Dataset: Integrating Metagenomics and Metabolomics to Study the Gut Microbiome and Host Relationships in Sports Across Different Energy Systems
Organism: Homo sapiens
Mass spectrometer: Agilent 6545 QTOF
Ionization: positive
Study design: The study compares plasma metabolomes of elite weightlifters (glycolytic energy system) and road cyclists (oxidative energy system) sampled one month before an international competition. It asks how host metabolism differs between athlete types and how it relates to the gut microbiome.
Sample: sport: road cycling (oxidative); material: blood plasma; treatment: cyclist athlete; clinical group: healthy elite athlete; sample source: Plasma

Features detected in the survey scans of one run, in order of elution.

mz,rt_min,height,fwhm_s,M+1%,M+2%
742.537,15.93,4.8e3,21,-,-
360.324,15.93,4.5e3,8,-,-
835.660,15.93,4.0e3,22,-,-
822.597,15.93,3.5e3,14,67,-
830.621,15.93,3.0e3,12,-,-
254.248,15.93,2.6e3,10,-,-
97.101,15.93,2.2e3,18,-,-
423.307,15.93,2.1e3,11,-,-
441.299,15.93,1.9e3,17,-,-
559.473,15.93,1.7e3,23,-,-
802.668,15.93,1.7e3,8,-,-
765.559,15.93,1.5e3,12,-,-
128.107,15.95,4.0e3,7,-,-
240.232,15.95,3.4e3,7,-,-
268.264,15.95,3.0e3,7,-,-
303.305,15.95,3.0e3,8,-,-
114.091,15.95,3.0e3,16,-,-
822.485,15.95,2.9e3,6,-,-
198.185,15.95,2.9e3,14,-,-
142.123,15.95,2.8e3,8,-,-
212.202,15.95,2.7e3,8,-,-
753.577,15.95,2.7e3,10,-,-
170.154,15.95,2.4e3,9,-,-
282.280,15.95,2.2e3,10,-,-
203.143,15.95,1.8e3,5,-,-
803.609,15.95,1.8e3,10,-,-
100.076,15.95,1.6e3,8,-,-
706.631,15.95,1.5e3,11,-,-
575.506,15.95,1.4e3,17,-,-
714.588,15.95,1.4e3,5,-,-
430.410,15.95,1.4e3,7,-,-
565.406,15.96,6.6e3,8,49,-
133.101,15.96,1.7e3,7,-,-
910.515,15.96,1.4e3,13,-,-
478.331,15.98,2.0e3,29,-,-
122.054,15.98,1.8e3,15,-,-
825.615,15.98,1.7e3,14,-,-
758.323,15.98,1.6e3,4,-,-
864.513,15.98,1.6e3,7,-,-
474.315,15.99,8.0e3,4,-,-
557.457,15.99,3.6e3,9,-,-
95.086,15.99,2.1e3,40,-,-
256.300,15.99,1.8e3,8,-,-
697.655,16.01,4.9e3,25,-,-
263.238,16.01,2.6e3,7,-,-
721.556,16.01,2.1e3,44,-,-
795.069,16.01,1.9e3,9,-,-
612.558,16.03,4.5e3,5,-,-
888.519,16.03,1.6e3,22,-,-
121.065,16.04,2.5e3,11,-,-
309.279,16.04,1.4e3,6,-,-
184.088,16.06,4.9e3,24,-,-
700.525,16.06,4.9e3,6,-,-
614.600,16.06,4.4e3,5,62,-
899.497,16.06,2.3e3,49,48,-
732.660,16.06,2.3e3,8,-,-
800.577,16.06,1.9e3,19,-,-
584.477,16.06,1.6e3,7,-,-
393.322,16.06,1.6e3,14,-,-
850.668,16.06,1.5e3,27,-,-
284.295,16.08,7.6e3,5,-,-
433.367,16.08,3.8e3,8,-,-
801.043,16.08,1.7e3,26,-,-
750.612,16.08,1.4e3,17,-,-
117.091,16.08,1.4e3,10,-,-
577.484,16.09,8.0e3,6,41,-
740.556,16.09,3.0e3,16,-,-
415.357,16.09,2.6e3,4,-,-
741.561,16.09,2.5e3,16,-,-
802.581,16.09,2.3e3,7,-,-
823.602,16.09,2.0e3,29,-,-
304.333,16.09,1.5e3,54,-,-
794.060,16.09,1.4e3,13,-,-
631.483,16.09,1.3e3,11,-,-
798.601,16.11,8.1e3,106,-,-
822.634,16.11,6.5e3,146,64,-
656.495,16.11,6.2e3,5,-,-
828.607,16.11,5.1e3,55,49,-
844.528,16.11,5.0e3,6,-,-
150.027,16.11,3.5e3,29,-,-
579.498,16.11,3.3e3,8,-,-
283.264,16.11,3.1e3,6,-,-
850.562,16.11,2.9e3,101,44,-
447.347,16.11,2.8e3,15,-,-
816.641,16.11,2.6e3,16,-,-
740.549,16.11,2.5e3,13,-,-
293.175,16.11,2.1e3,16,-,-
743.538,16.11,2.0e3,15,-,-
745.665,16.11,1.9e3,7,-,-
850.606,16.11,1.8e3,20,-,-
837.670,16.11,1.7e3,16,-,-
872.550,16.11,1.6e3,8,-,-
856.636,16.11,1.6e3,12,-,-
149.058,16.11,1.4e3,4,-,-
874.558,16.11,1.2e3,11,-,-
848.554,16.13,7.6e3,94,-,-
339.184,16.13,7.6e3,5,-,-
575.468,16.13,5.1e3,6,-,-
858.600,16.13,4.6e3,26,54,-
491.372,16.13,3.5e3,7,-,-
753.586,16.13,3.5e3,8,70,59
815.573,16.13,3.2e3,10,-,-
844.628,16.13,2.8e3,14,71,-
121.028,16.13,2.6e3,12,-,-
561.488,16.13,2.5e3,35,-,-
842.606,16.13,2.5e3,30,-,-
860.613,16.13,2.4e3,99,-,-
184.111,16.13,2.2e3,24,-,-
778.575,16.13,2.1e3,81,66,-
597.510,16.13,2.1e3,6,-,-
825.617,16.13,1.9e3,7,-,-
573.448,16.13,1.8e3,6,-,-
776.560,16.13,1.7e3,9,-,-
533.456,16.13,1.6e3,7,-,-
831.629,16.13,1.6e3,15,-,-
766.535,16.14,6.0e3,10,63,-
718.575,16.14,4.6e3,184,-,-
835.658,16.14,3.9e3,9,-,-
753.561,16.14,3.4e3,22,-,-
740.521,16.14,2.6e3,14,-,-
298.380,16.14,2.1e3,9,-,-
854.616,16.14,1.9e3,9,-,-
765.563,16.14,1.8e3,7,-,-
864.505,16.14,1.7e3,14,-,-
127.149,16.14,1.4e3,36,-,-
727.624,16.14,1.3e3,7,-,-
819.228,16.14,1.3e3,9,-,-
776.608,16.16,1.9e3,31,-,-
155.071,16.16,1.7e3,18,-,-
948.497,16.16,1.3e3,10,-,-
612.468,16.18,4.8e3,6,56,-
405.374,16.18,3.0e3,5,-,-
717.558,16.18,2.4e3,21,-,-
652.500,16.18,2.1e3,4,-,-
848.596,16.18,2.0e3,11,-,-
860.538,16.18,1.7e3,11,-,-
677.560,16.19,4.3e3,23,-,-
950.477,16.19,1.7e3,20,-,-
757.671,16.19,1.6e3,6,-,-
369.429,16.19,1.6e3,30,-,-
866.495,16.19,1.5e3,16,-,-
645.467,16.21,5.0e3,6,68,-
535.399,16.21,3.4e3,5,-,-
800.614,16.21,3.2e3,71,-,-
859.539,16.21,1.3e3,6,-,-
610.185,16.21,1.3e3,8,-,-
666.640,16.23,3.6e3,20,-,-
212.238,16.23,2.4e3,86,-,-
608.475,16.23,2.0e3,6,-,-
922.470,16.23,1.8e3,18,-,-
84.946,16.23,1.7e3,7,-,-
883.641,16.23,1.6e3,11,-,-
888.522,16.23,1.4e3,9,-,-
568.444,16.24,7.5e3,4,-,-
263.237,16.24,2.6e3,6,-,-
678.562,16.24,1.8e3,31,-,-
743.624,16.24,1.7e3,8,-,-
668.621,16.24,1.5e3,7,-,-
882.533,16.24,1.5e3,7,-,-
550.628,16.24,1.3e3,9,-,-
97.101,16.26,2.5e3,7,-,-
626.574,16.26,1.9e3,6,-,-
847.541,16.26,1.4e3,7,-,-
842.493,16.26,1.3e3,12,-,-
159.065,16.28,6.8e3,5,-,-
590.453,16.28,3.5e3,23,-,-
523.324,16.28,3.4e3,5,-,-
520.423,16.28,2.9e3,4,-,-
441.321,16.28,2.8e3,7,-,-
835.662,16.28,2.8e3,6,-,-
774.661,16.28,2.2e3,9,-,-
794.718,16.28,1.7e3,14,-,-
719.536,16.28,1.6e3,18,-,-
706.539,16.28,1.6e3,7,-,-
738.544,16.28,1.4e3,12,-,-
495.405,16.29,6.1e3,4,-,-
477.396,16.29,2.5e3,6,-,-
177.112,16.29,2.1e3,31,-,-
667.644,16.29,1.9e3,15,-,-
285.334,16.29,1.7e3,7,-,-
878.484,16.29,1.5e3,34,-,-
524.416,16.31,6.8e3,5,-,-
309.279,16.31,3.7e3,11,-,-
720.555,16.31,2.8e3,50,-,-
524.442,16.31,2.8e3,4,-,-
772.525,16.31,2.2e3,6,-,-
766.654,16.31,1.8e3,7,-,-
770.695,16.31,1.7e3,5,-,-
924.479,16.31,1.6e3,5,-,-
774.599,16.32,7.5e3,131,47,-
575.468,16.32,7.5e3,5,35,-
593.477,16.32,7.1e3,5,48,-
642.631,16.32,5.2e3,6,44,-
830.614,16.32,2.1e3,16,-,-
814.533,16.32,1.9e3,6,-,-
496.418,16.32,1.3e3,18,-,-
185.117,16.32,1.3e3,11,-,-
284.296,16.34,6.6e3,5,-,-
133.086,16.34,3.5e3,103,-,-
748.579,16.34,2.8e3,52,-,-
